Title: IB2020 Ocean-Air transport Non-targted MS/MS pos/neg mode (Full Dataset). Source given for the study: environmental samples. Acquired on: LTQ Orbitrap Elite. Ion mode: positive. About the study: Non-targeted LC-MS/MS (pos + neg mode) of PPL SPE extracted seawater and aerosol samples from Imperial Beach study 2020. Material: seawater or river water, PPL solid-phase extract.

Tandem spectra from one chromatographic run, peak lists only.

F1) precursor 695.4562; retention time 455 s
695.453;100

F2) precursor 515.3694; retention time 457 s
61.039;72
72.077;83
77.085;92
87.019;95
119.969;82
138.006;91
143.109;90
160.115;94
170.079;100

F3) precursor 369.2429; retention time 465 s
95.086;36
126.041;36
129.958;40
139.950;39
147.081;87
154.107;35
159.080;73
165.194;33
166.043;39
173.096;89
209.153;42
213.126;68
230.850;35
254.261;32
323.236;42
351.231;100
359.999;73

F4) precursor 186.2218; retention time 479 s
186.042;2
186.221;100

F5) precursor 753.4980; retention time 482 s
753.494;100
753.663;3

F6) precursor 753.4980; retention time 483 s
753.494;100

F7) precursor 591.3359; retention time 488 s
447.289;7
519.312;100
520.315;13

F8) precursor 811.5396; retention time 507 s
811.536;100
811.666;3
811.724;3

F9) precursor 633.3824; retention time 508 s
200.236;1
561.358;33
562.361;7
633.379;100

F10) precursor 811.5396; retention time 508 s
811.536;100

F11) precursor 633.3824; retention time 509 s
561.359;42
562.363;4
633.379;100

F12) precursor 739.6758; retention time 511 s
67.882;52
73.905;59
129.983;49
151.091;62
179.119;53
179.804;51
214.243;100
216.833;61
265.145;61
366.060;63
541.441;57
654.606;51
659.023;58

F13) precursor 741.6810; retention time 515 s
214.252;100
215.256;49
216.259;11

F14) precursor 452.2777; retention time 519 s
116.891;97
124.934;98
314.309;93
410.025;92
424.254;100

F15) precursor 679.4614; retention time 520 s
679.457;100

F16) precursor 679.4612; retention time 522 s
679.458;100
679.557;3
679.602;3

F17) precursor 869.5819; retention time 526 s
869.577;100
869.722;3

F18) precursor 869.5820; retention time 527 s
869.577;100
869.721;4
869.786;4

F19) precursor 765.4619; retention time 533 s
72.999;22
99.065;21
115.862;22
155.878;24
222.182;26
270.298;30
358.346;38
359.824;23
362.195;25
362.986;23
375.323;24
384.442;26
684.775;24
693.436;100
694.434;81
731.319;33

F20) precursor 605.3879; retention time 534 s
605.385;100

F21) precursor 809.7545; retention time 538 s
61.976;6
108.012;6
138.860;6
187.828;7
236.756;6
321.895;7
360.955;7
389.211;14
398.762;6
447.254;6
501.299;7
557.403;9
607.535;6
732.851;6
737.463;100
738.457;19
740.924;6
751.471;15

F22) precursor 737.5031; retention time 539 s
737.500;100
737.615;3
737.663;3

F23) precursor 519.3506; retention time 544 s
518.373;17
519.348;100

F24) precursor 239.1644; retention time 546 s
89.059;1
239.164;100

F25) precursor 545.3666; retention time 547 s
503.317;1
545.364;100

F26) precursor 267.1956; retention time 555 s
81.069;1
95.085;3
98.984;4
109.101;3
117.054;2
119.085;2
121.100;1
123.116;2
133.101;2
135.116;2
145.101;1
147.116;1
157.101;1
159.116;1
183.116;2
189.164;2
193.123;2
197.132;3
207.138;1
211.112;1
211.148;4
225.128;2
225.163;3
239.180;1
249.131;1
249.164;2
249.186;3
267.192;100

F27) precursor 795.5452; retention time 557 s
795.541;100

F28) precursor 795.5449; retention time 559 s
795.540;100

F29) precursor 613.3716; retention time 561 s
595.363;1
596.358;1
613.369;100

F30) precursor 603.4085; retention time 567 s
561.359;1
603.406;100

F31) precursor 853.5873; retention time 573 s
853.584;100
853.722;4
853.788;4

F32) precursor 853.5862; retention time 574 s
853.583;100
853.721;3
853.787;3

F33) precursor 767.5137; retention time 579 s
89.060;1
184.073;2
195.003;2
207.998;1
311.295;1
765.485;1
767.509;100

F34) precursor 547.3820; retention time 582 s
547.380;100

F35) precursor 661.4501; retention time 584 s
661.447;100

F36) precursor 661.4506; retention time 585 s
619.401;1
661.448;100

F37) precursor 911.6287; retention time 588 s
911.625;100
911.850;3

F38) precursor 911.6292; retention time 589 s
911.624;100
911.779;3
911.850;3

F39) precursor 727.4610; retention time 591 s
727.458;100

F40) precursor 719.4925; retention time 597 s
719.489;100

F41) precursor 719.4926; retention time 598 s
677.438;1
719.489;100

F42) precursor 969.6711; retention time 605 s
61.927;51
92.955;50
93.878;48
98.039;45
106.937;54
107.036;61
128.083;50
191.066;49
208.249;58
234.039;49
306.351;50
371.270;60
429.305;100
453.367;52
495.379;56
514.422;60
676.797;52
678.747;49
795.974;60
955.074;52

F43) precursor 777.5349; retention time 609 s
777.531;100

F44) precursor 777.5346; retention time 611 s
777.531;100

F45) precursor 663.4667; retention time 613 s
543.385;1
663.459;100

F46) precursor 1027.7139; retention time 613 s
1027.708;100
1027.891;4
1027.978;4

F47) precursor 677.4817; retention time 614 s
677.479;100

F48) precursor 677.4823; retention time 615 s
677.479;100
677.579;3
677.624;3

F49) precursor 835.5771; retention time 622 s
72.989;7
80.036;6
93.979;7
137.109;8
168.194;7
175.832;7
297.967;7
409.380;7
549.502;7
729.108;7
738.457;7
795.516;24
796.524;7
824.307;8
835.571;100

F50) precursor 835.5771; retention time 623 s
835.571;100
835.705;4

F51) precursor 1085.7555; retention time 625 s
1085.748;100
1085.941;5
1086.038;4
